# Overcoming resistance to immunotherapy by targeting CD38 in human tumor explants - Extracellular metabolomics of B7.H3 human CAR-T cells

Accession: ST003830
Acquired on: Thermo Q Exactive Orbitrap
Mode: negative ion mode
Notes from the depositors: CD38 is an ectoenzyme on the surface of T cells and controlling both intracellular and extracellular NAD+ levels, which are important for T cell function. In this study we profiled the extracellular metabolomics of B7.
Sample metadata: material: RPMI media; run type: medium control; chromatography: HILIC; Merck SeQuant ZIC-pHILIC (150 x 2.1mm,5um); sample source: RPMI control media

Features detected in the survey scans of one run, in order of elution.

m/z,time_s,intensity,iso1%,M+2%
539.122,556,3.3e5,-,-
511.110,556,2.7e5,-,-
360.010,556,2.7e5,-,-
281.026,556,2.6e5,-,-
320.067,557,1.8e6,-,-
495.163,557,1.8e6,-,-
481.163,557,1.8e6,19,-
125.035,557,1.5e6,-,-
329.086,557,1.3e6,-,-
333.063,557,1.2e6,-,-
378.084,557,1.1e6,-,-
255.232,557,9.4e5,-,-
348.074,557,7.6e5,-,-
371.083,557,7.6e5,-,-
332.114,557,7.2e5,-,-
322.082,557,7.2e5,-,-
245.077,557,5.9e5,-,-
307.084,557,5.0e5,-,-
307.047,557,4.6e5,-,-
627.221,557,4.0e5,-,-
277.037,557,4.0e5,-,-
365.089,557,3.3e5,-,-
126.019,557,3.3e5,-,-
377.088,557,3.3e5,-,-
567.118,557,3.2e5,-,-
448.125,557,3.1e5,-,-
335.078,557,3.1e5,-,-
236.049,557,2.5e5,-,-
291.130,558,2.5e6,14,-
109.040,558,2.1e6,-,-
449.122,558,8.6e5,-,-
300.120,558,8.1e5,-,-
165.019,558,7.8e5,-,-
181.038,558,6.5e5,-,-
362.089,558,5.0e5,-,-
481.147,558,4.1e5,-,-
217.082,558,3.7e5,-,-
309.109,558,3.3e5,-,-
356.149,558,3.1e5,-,-
229.044,558,3.0e5,-,-
130.039,558,2.8e5,-,-
332.067,558,2.8e5,-,-
285.094,558,2.5e5,-,-
164.056,558,2.3e5,-,-
382.103,559,2.3e6,-,-
459.169,559,1.5e6,28,26
101.072,559,1.5e6,-,-
183.017,559,7.9e5,-,-
188.104,559,7.0e5,-,-
247.093,559,5.8e5,-,-
189.040,559,5.0e5,-,-
497.137,559,4.8e5,-,-
162.056,559,3.4e5,-,-
649.216,559,3.3e5,-,-
336.093,559,2.6e5,-,-
114.056,560,2.3e6,-,-
99.045,560,1.2e6,-,-
145.071,560,1.1e6,-,-
98.024,560,8.3e5,-,-
299.024,560,7.8e5,-,-
349.077,560,7.7e5,-,-
145.081,560,7.6e5,-,-
395.063,560,6.2e5,-,-
275.088,560,6.0e5,-,-
126.056,560,5.7e5,-,-
507.126,560,5.4e5,-,-
218.066,560,4.8e5,-,-
454.136,560,4.5e5,-,-
319.027,560,4.5e5,-,-
259.056,560,4.2e5,-,-
291.083,560,3.3e5,-,-
84.045,560,2.8e5,-,-
289.067,560,2.7e5,-,-
294.993,561,1.1e6,-,-
130.998,561,1.0e6,-,-
292.058,561,9.8e5,-,-
145.109,561,7.6e5,-,-
121.029,561,6.1e5,-,-
168.015,561,5.4e5,-,-
313.100,561,5.3e5,-,-
458.125,561,4.4e5,-,-
185.041,561,4.4e5,-,-
293.996,561,4.1e5,-,-
103.999,561,3.9e5,-,-
82.030,562,2.2e6,-,-
100.040,562,1.2e6,-,-
319.078,562,9.8e5,-,-
108.045,562,7.4e5,-,-
176.056,562,6.8e5,-,-
337.088,562,6.5e5,-,-
267.047,562,5.8e5,-,-
129.055,562,5.7e5,-,-
372.970,562,4.7e5,-,-
257.077,562,4.6e5,-,-
307.077,562,3.8e5,-,-
157.123,562,3.7e5,-,-
445.153,562,3.5e5,-,-
277.115,562,2.9e5,-,-
153.067,562,2.6e5,-,-
311.109,564,8.0e5,-,-
203.067,564,4.8e5,-,-
315.071,564,4.6e5,-,-
125.900,564,2.3e5,-,-
319.047,565,1.1e6,-,-
329.031,565,9.6e5,-,-
348.062,565,8.9e5,-,-
343.076,565,8.7e5,-,-
356.975,565,8.5e5,-,-
345.026,565,7.2e5,-,-
228.993,565,6.9e5,-,-
391.032,565,5.9e5,-,-
208.985,565,5.8e5,-,-
131.051,565,5.5e5,-,-
344.043,565,4.6e5,-,-
467.147,565,4.0e5,-,-
174.997,565,3.5e5,-,-
210.982,565,3.2e5,-,-
393.048,565,3.1e5,-,-
328.035,565,3.0e5,-,-
445.090,565,3.0e5,-,-
96.009,565,2.8e5,-,-
294.102,565,2.7e5,-,-
154.051,565,2.7e5,-,-
115.076,565,2.7e5,-,-
95.014,565,2.5e5,-,-
178.072,565,2.5e5,-,-
342.067,565,2.4e5,-,-
226.996,566,2.3e6,-,-
300.039,566,9.5e5,-,-
374.053,566,7.4e5,-,-
357.027,566,7.3e5,-,-
253.001,566,7.1e5,-,-
132.043,566,6.4e5,-,-
305.062,566,6.0e5,-,-
278.051,566,5.6e5,-,-
323.072,566,5.5e5,-,-
322.021,566,4.5e5,-,-
278.042,566,3.5e5,-,-
341.072,566,3.4e5,-,-
450.105,566,3.2e5,-,-
318.051,566,2.6e5,-,-
254.015,566,2.3e5,-,-
285.081,567,1.4e6,-,-
437.019,567,5.9e5,-,-
175.012,567,5.1e5,-,-
365.036,567,4.9e5,-,-
355.051,567,4.2e5,-,-
307.030,567,4.0e5,-,-
174.960,567,4.0e5,-,-
442.119,567,3.0e5,-,-
321.013,567,2.6e5,-,-
303.052,567,2.4e5,-,-
231.062,567,2.4e5,-,-
289.037,567,2.3e5,-,-
153.028,568,2.4e6,-,-
335.042,568,1.0e6,-,-
95.025,568,1.0e6,-,-
346.046,568,9.8e5,-,-
333.026,568,9.5e5,-,-
189.004,568,6.3e5,-,-
372.030,568,4.2e5,-,-
123.056,568,3.7e5,-,-
429.047,568,3.0e5,-,-
151.051,568,2.6e5,-,-
168.066,568,2.5e5,-,-
373.057,568,2.4e5,-,-
201.021,569,2.0e6,-,-
373.038,569,1.7e6,-,-
452.095,569,1.3e6,24,15
329.060,569,1.3e6,23,-
309.080,569,1.1e6,-,-
232.924,569,8.2e5,-,-
111.020,569,5.8e5,-,-
222.043,569,5.1e5,-,-
197.006,569,4.8e5,-,-
112.988,569,4.6e5,-,-
200.024,569,4.6e5,-,-
366.067,569,4.4e5,-,-
171.026,569,4.0e5,-,-
391.051,569,3.9e5,-,-
275.021,569,3.5e5,-,-
188.019,569,3.5e5,-,-
234.991,569,3.1e5,-,-
332.030,569,3.0e5,-,-
80.012,569,2.5e5,-,-
355.979,569,2.5e5,-,-
227.201,569,2.2e5,-,-
309.046,571,1.1e6,-,-
123.902,571,5.5e5,-,-
157.050,571,4.3e5,-,-
325.041,571,4.2e5,-,-
507.079,571,3.2e5,-,-
163.049,571,2.9e5,-,-
229.035,571,2.8e5,-,-
443.078,571,2.6e5,-,-
334.046,571,2.4e5,-,-
151.025,571,2.3e5,-,-
866.356,572,1.2e6,47,-
340.060,572,3.3e5,-,-
336.057,572,2.8e5,-,-
